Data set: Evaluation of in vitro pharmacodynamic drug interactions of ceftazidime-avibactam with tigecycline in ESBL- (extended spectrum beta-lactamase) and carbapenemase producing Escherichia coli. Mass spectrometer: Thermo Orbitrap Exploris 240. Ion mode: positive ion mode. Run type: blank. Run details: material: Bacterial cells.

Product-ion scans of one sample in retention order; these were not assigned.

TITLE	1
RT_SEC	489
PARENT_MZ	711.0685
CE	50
95.5720	15
96.1993	18
105.8752	16
228.3977	31
228.4285	100
230.5567	16
307.8040	16

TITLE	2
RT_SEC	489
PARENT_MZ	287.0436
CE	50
65.4930	10
104.4285	11
228.4178	100
252.1079	12

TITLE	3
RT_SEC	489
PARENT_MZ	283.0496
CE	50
146.8713	10
200.1016	10
228.4178	100

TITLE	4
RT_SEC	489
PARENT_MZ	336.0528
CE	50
55.3461	20
57.7898	20
110.0915	20
116.6122	21
124.4705	21
218.4908	26
228.4093	100
231.6353	20
241.7959	23
307.7795	19

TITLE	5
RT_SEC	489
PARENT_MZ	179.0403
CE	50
52.4243	87
61.8670	100
76.4269	89

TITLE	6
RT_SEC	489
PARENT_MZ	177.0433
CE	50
58.5647	100
84.9201	86
93.6886	89

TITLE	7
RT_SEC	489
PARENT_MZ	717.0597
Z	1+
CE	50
95.2672	5
133.7611	4
186.0766	4
189.0387	5
228.4175	100
324.1884	4

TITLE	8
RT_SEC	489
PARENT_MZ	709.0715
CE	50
112.0723	93
119.9581	95
176.9803	100
282.9809	100

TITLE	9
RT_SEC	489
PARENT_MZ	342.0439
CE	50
80.6794	24
113.9617	26
164.4895	27
171.2312	25
228.4270	100
240.4175	24

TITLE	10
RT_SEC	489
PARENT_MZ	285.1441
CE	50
59.9581	88
65.8852	94
94.0192	96
141.0582	100
236.0949	90
274.8422	100

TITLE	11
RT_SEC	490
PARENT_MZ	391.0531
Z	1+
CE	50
74.4688	15
78.5204	15
189.8343	15
228.4049	100
228.4356	44

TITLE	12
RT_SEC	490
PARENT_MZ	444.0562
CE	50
61.7364	28
62.2940	29
69.2647	32
86.4791	32
95.3597	27
228.4052	100
228.4357	54

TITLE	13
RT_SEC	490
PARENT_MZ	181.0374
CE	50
41.7414	100
43.6856	71
62.7133	69
77.6850	66
82.3058	69
94.6412	72
159.9162	74

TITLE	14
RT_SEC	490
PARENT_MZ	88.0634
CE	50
48.5508	100
50.3511	93
57.6435	97

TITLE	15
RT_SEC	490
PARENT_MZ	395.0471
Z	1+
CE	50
120.0133	86
224.8074	100
246.9915	88

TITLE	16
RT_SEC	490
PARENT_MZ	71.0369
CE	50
44.0775	89
45.6279	100
47.5040	85
55.9074	74
59.3054	75

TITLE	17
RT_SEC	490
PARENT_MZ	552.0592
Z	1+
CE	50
84.2746	33
109.9610	37
144.9835	35
210.3387	39
228.4162	100
434.2267	40

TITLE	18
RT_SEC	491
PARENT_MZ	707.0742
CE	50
82.9324	97
170.1284	100
321.2451	93
342.3345	94
425.0399	99

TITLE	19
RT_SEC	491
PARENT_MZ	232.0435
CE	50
55.7618	10
65.6680	10
67.4793	9
149.2411	10
154.8952	10
160.5837	12
164.8156	10
228.4081	100
228.4391	24

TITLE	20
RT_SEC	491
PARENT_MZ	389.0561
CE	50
54.7735	29
56.5577	36
63.7673	29
68.1042	26
85.0495	32
148.7657	32
156.6810	29
228.4178	100
370.9371	35

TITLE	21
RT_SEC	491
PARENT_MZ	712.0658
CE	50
93.0706	8
99.8634	6
100.3839	6
113.7435	7
228.3945	12
228.4250	100
273.3597	7

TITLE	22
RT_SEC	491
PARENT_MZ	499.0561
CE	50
190.7889	86
223.1317	100
399.1029	94
443.0116	93

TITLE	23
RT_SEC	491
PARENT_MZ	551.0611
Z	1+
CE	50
60.2080	39
71.7915	45
160.6158	43
178.6847	40
228.4152	100
323.0295	41
390.8763	39
447.5624	52
522.3557	44

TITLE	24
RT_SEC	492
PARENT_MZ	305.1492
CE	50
69.8609	53
70.0649	79
79.2256	45
79.3410	46
91.0545	74
228.4226	100
273.4017	49

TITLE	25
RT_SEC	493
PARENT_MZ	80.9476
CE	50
44.8338	2
64.7547	2
64.7791	2
69.2527	2
80.9477	100

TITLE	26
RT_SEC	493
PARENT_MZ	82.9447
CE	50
52.7167	3
55.3368	3
58.1728	3
61.7889	4
66.4909	4
70.9167	3
82.9448	100

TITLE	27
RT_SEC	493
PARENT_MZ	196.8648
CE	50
49.8164	56
54.9692	60
58.7269	55
77.7306	63
80.9476	100

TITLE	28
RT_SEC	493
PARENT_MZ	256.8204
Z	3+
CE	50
80.9473	33
85.5311	29
98.0600	28
100.9147	23
194.6856	18
195.1193	21
219.3432	22
228.4067	100
284.4966	23
330.9625	22

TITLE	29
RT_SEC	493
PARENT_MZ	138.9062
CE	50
49.3781	78
60.7365	100
68.3113	85
130.9481	82

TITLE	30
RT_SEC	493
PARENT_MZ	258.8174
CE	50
55.0015	87
70.9964	80
143.8998	81
143.9164	100

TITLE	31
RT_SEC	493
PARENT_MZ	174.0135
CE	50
44.9517	45
45.3257	43
45.5320	42
49.7287	43
81.5450	43
95.7284	44
174.0134	100

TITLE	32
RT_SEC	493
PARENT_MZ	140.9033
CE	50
47.6281	78
58.9689	99
73.0811	82
75.1155	100
90.2528	80
102.6526	83
107.5373	78
125.0560	77

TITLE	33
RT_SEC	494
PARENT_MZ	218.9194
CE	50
80.9481	2
82.9448	100
90.9766	16
215.2507	1

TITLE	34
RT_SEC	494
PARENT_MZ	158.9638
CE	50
69.9911	1
90.9766	100

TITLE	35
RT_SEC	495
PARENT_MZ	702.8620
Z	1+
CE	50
90.9765	100
97.0975	1
158.9639	44
226.9514	84
294.9392	1
412.6956	1
460.4386	1
464.1457	1
496.0762	1

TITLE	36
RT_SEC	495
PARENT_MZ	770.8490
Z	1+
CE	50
90.9765	100
158.9641	48
226.9515	97
251.0926	2
362.9252	4
669.4654	2

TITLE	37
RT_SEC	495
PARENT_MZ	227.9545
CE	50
51.5869	5
55.0877	5
55.4969	4
90.9765	100
91.9797	43
115.4541	4
131.4460	4
193.9548	5

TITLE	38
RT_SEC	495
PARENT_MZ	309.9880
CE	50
59.0165	7
107.7452	8
174.0136	100
195.9960	25
204.4338	7
228.4265	27
303.4592	8

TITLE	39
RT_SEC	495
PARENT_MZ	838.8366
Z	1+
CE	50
90.9765	67
116.8652	2
158.9640	35
226.9283	1
226.9515	100
294.9387	2
362.9272	10
430.9144	2
620.6929	2

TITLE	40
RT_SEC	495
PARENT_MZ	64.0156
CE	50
43.0550	100
50.5816	97

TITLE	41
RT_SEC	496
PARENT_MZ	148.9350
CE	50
53.4092	8
65.3865	7
75.3032	10
80.9477	100
92.2551	7
99.4360	8
112.8645	8
114.6694	8
122.6783	7
127.6853	7
140.2339	7

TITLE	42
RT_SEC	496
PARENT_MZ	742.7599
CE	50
80.9477	100
82.9450	37
90.9766	57
158.9632	18
216.9235	55
218.9205	28
226.9527	37

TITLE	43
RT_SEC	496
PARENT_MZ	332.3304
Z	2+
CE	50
91.0541	100
118.6783	5
176.2213	6
228.4070	100
228.4390	26
240.2689	29
301.0537	6
332.3313	75

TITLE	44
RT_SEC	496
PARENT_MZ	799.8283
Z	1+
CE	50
90.9767	100
158.9640	30
202.0272	31
216.9222	30
226.9535	39
559.6526	30
613.6276	31

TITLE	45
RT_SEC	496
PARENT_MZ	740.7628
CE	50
80.9478	100
90.9767	37
158.9635	13
159.1990	13
216.9218	69
226.9513	23

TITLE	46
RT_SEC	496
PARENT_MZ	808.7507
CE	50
90.9769	51
158.9640	19
206.8946	19
216.9221	100
226.9519	35
241.2594	17

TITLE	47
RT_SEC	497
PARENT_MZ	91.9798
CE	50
45.8508	93
86.0066	100

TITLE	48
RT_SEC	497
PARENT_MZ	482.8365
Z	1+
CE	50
54.8805	21
82.9447	57
90.9766	24
114.1344	19
142.3744	21
158.6302	19
228.4003	79
228.4329	100
452.6132	22

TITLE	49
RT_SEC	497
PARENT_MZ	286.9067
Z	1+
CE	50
52.0459	54
67.0039	54
82.9450	100
242.2897	63
270.9196	52

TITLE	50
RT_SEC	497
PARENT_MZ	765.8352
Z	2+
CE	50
226.9516	11
228.4176	100
1222.4641	8

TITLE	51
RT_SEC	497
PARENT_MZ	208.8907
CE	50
64.0530	25
70.0650	38
72.0490	24
80.9478	100
82.9449	73
109.9875	26
125.0358	25

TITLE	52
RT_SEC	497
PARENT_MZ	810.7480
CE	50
90.9701	22
90.9768	59
140.9019	18
216.9225	100
218.9203	40
226.9517	38
271.1955	21
322.3639	24

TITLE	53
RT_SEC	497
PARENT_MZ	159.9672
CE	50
46.1161	50
65.7679	49
78.5112	55
90.9765	92
91.9802	100
93.5159	57
120.2239	58
127.2363	50

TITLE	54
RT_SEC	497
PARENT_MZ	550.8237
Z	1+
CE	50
82.9447	100
90.9771	42
103.0660	30
187.0068	34
207.9746	29
525.1173	28

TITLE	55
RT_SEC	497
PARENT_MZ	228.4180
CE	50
68.9953	6
90.9766	100
91.9797	31
177.0332	6

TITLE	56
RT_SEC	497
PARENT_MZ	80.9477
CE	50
54.4547	1
80.9477	100

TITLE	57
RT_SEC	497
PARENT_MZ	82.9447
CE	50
43.0546	4
44.0336	3
82.9448	100

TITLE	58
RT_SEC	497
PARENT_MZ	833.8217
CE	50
90.9768	100
158.9640	40
226.9524	71
298.9408	31
465.1158	35
679.8965	34

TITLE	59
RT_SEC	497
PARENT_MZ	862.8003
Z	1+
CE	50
90.9767	100
226.9519	37
257.8122	36
331.7811	37
695.6768	37

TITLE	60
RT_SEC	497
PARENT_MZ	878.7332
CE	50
216.9233	12
226.9515	5
228.4175	100
730.4489	3

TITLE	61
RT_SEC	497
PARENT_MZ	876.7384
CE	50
119.0330	16
158.9642	25
206.8936	20
216.9226	100
226.9514	37
239.8798	15
613.4845	17

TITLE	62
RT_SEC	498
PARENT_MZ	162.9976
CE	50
46.7995	69
62.9817	100
82.4132	82
90.0125	83
96.0302	89
104.3979	84
115.4865	81

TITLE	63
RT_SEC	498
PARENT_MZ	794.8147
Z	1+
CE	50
95.7186	42
122.6369	42
158.6064	36
178.2240	34
226.9514	52
228.4020	100
228.4538	34
228.4683	38
543.1989	39

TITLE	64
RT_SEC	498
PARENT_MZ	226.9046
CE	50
90.9765	100
158.9639	2
203.8385	1
211.4598	1

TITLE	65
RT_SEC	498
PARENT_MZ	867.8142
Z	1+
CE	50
90.9767	100
158.9635	27
181.1600	33
226.9530	47

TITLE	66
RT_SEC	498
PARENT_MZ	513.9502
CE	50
63.0533	63
81.0235	71
95.0720	71
174.0142	100
230.9124	70
263.9879	81

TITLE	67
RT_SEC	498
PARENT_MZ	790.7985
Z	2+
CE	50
216.9232	23
228.2964	21
228.4007	100
228.4490	71
434.1406	20
689.6164	18
755.0093	23

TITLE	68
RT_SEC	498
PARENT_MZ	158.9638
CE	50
52.3537	2
90.9765	100

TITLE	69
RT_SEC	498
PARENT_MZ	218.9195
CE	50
80.9479	2
82.9447	100
90.9765	19

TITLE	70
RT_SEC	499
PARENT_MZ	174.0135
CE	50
94.6270	95
170.3848	97
174.0135	100

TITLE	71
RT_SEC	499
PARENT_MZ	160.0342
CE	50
48.1348	49
48.5710	46
54.1373	48
55.6509	46
68.8577	50
75.9899	52
90.9766	100
91.9801	99
157.3006	52

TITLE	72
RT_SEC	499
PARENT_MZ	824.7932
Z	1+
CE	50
90.9769	18
93.8290	18
224.2383	15
228.4264	100
648.4584	18

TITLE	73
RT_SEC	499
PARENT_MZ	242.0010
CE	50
52.6391	33
60.7007	26
92.9665	24
185.5610	30
228.4196	100
231.7538	30

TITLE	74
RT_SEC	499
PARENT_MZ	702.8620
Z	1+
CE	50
80.9478	32
90.9765	100
158.9642	46
226.9513	98
621.0502	11
